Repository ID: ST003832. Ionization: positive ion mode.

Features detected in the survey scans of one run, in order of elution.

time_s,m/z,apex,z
235,302.070,8.5e4,-
235,473.264,7.9e4,-
235,480.198,7.6e4,-
235,284.294,7.4e4,-
235,565.166,7.1e4,-
235,367.093,6.6e4,-
235,721.505,6.0e4,-
235,254.087,5.8e4,-
235,479.131,4.8e4,-
236,368.135,1.1e5,-
236,158.190,7.4e4,-
236,87.623,6.2e4,-
238,180.022,2.0e5,-
238,904.590,2.0e5,-
238,283.063,7.4e4,-
239,180.097,1.6e5,-
239,388.073,1.2e5,-
239,435.315,1.1e5,-
239,180.102,8.0e4,-
239,420.318,6.9e4,-
239,131.053,6.0e4,-
239,172.061,6.0e4,-
239,482.198,5.3e4,-
241,284.060,2.2e5,-
241,87.399,1.3e5,-
241,356.135,1.2e5,-
241,215.102,1.1e5,-
241,384.771,9.3e4,-
241,421.078,7.4e4,-
241,792.554,5.3e4,-
242,403.044,1.1e5,-
242,504.172,1.0e5,-
242,126.055,8.9e4,-
242,84.044,7.3e4,-
244,505.168,3.8e5,-
244,767.576,2.1e5,-
244,458.119,1.5e5,-
244,858.598,1.4e5,-
244,84.620,1.2e5,-
244,144.079,1.1e5,-
244,112.039,9.8e4,-
244,860.612,9.1e4,-
244,430.098,8.8e4,-
244,477.044,8.4e4,-
244,132.066,8.3e4,-
244,337.101,7.0e4,-
244,514.083,6.9e4,-
244,785.650,6.4e4,-
244,812.542,6.3e4,-
244,771.605,5.6e4,-
244,468.151,5.6e4,-
244,327.128,5.2e4,-
244,222.061,5.2e4,-
245,386.073,2.0e5,-
245,218.085,1.5e5,-
245,509.071,1.4e5,-
245,78.174,9.2e4,-
245,87.510,8.1e4,-
245,484.146,7.5e4,-
245,143.087,7.3e4,-
245,231.124,7.3e4,-
245,775.638,7.1e4,-
245,486.089,6.9e4,-
245,409.052,6.3e4,-
245,820.619,5.7e4,-
245,689.557,4.7e4,-
247,587.221,3.8e5,1
247,707.540,2.7e5,-
247,815.634,1.2e5,-
247,460.074,1.1e5,-
247,233.046,8.6e4,-
247,89.842,8.3e4,-
248,437.108,4.0e5,-
248,461.070,3.4e5,-
248,393.159,2.2e5,-
248,569.210,1.8e5,-
248,167.045,1.6e5,-
248,257.076,1.6e5,-
248,716.557,1.4e5,-
248,137.035,1.0e5,-
248,586.225,9.3e4,-
248,859.601,8.7e4,-
248,572.334,6.3e4,-
248,288.118,6.0e4,-
248,590.173,5.8e4,-
248,383.217,5.4e4,-
250,384.119,1.9e5,-
250,403.065,1.6e5,-
250,754.535,1.3e5,-
250,143.034,1.0e5,-
250,191.066,8.2e4,-
250,225.196,6.9e4,-
251,160.043,4.0e5,-
251,770.562,1.9e5,1
251,830.568,1.7e5,1
251,775.602,1.6e5,-
251,772.619,1.6e5,-
251,173.092,1.4e5,-
251,574.068,1.3e5,-
251,343.048,1.2e5,-
251,453.103,1.1e5,-
251,530.079,1.0e5,-
251,87.623,9.7e4,-
251,86.951,8.1e4,-
251,568.131,8.0e4,-
251,193.143,7.6e4,-
251,674.174,7.5e4,-
251,811.666,7.4e4,-
251,863.627,6.8e4,-
251,227.102,6.0e4,-
253,772.582,3.8e5,-
253,431.059,3.8e5,-
253,344.044,3.4e5,-
253,454.100,2.7e5,-
253,336.109,2.6e5,-
253,763.596,2.3e5,-
253,718.537,2.0e5,-
253,412.088,1.9e5,-
253,176.071,1.7e5,-
253,87.399,1.7e5,-
253,725.529,1.6e5,-
253,84.620,1.5e5,-
253,512.142,1.3e5,-
253,422.022,1.3e5,-
253,81.394,1.1e5,-
253,721.591,1.0e5,-
253,261.108,8.4e4,-
253,700.153,8.4e4,-
253,310.093,8.3e4,-
253,202.107,8.3e4,-
254,790.559,2.7e5,-
254,486.125,2.7e5,-
254,492.100,2.6e5,-
254,835.603,2.3e5,-
254,467.131,2.1e5,-
254,618.167,1.3e5,-
254,331.190,1.2e5,-
254,266.067,1.2e5,-
254,757.555,1.1e5,-
254,430.063,1.0e5,-
254,143.154,1.0e5,-
254,506.172,9.9e4,-
254,787.664,9.7e4,-
254,281.098,9.3e4,-
254,137.046,8.6e4,-
254,525.375,7.7e4,-
254,441.139,7.1e4,-
256,442.136,2.8e5,-
256,468.115,2.8e5,-
256,627.533,1.3e5,-
256,718.164,7.6e4,-
256,425.093,6.5e4,-
256,202.035,6.5e4,-
256,297.184,6.0e4,-
257,311.037,2.7e5,-
257,796.582,2.0e5,-
257,261.000,1.7e5,-
257,224.076,1.7e5,-
257,632.147,1.2e5,-
257,330.118,1.2e5,-
257,450.141,1.1e5,-
257,512.125,1.0e5,-
257,90.066,9.6e4,-
257,447.034,9.4e4,-
257,798.630,9.2e4,-
257,795.570,9.1e4,-
257,306.081,8.4e4,-
257,484.110,7.8e4,-
257,491.081,7.6e4,-
257,382.079,7.4e4,-
257,778.573,6.6e4,-
259,491.024,3.1e5,-
259,347.108,2.8e5,-
259,496.340,1.8e5,-
259,774.634,1.6e5,-
259,189.039,1.2e5,-
259,155.045,1.0e5,-
259,490.028,9.0e4,-
259,392.118,8.0e4,-
259,352.063,7.1e4,-
260,424.089,3.5e5,-
260,347.077,2.3e5,-
260,510.125,2.0e5,-
260,701.557,1.9e5,-
260,193.083,1.3e5,-
260,299.200,1.2e5,-
260,290.086,8.6e4,-
260,133.050,6.4e4,-
262,856.582,1.4e5,-
262,278.086,1.1e5,-
262,905.593,1.1e5,-
262,423.092,1.0e5,-
262,586.141,8.5e4,-
262,440.084,7.8e4,-
262,500.141,7.7e4,-
262,321.081,7.1e4,-
262,393.083,6.5e4,-
262,128.034,6.2e4,-
263,800.614,1.2e5,-
263,705.524,1.0e5,-
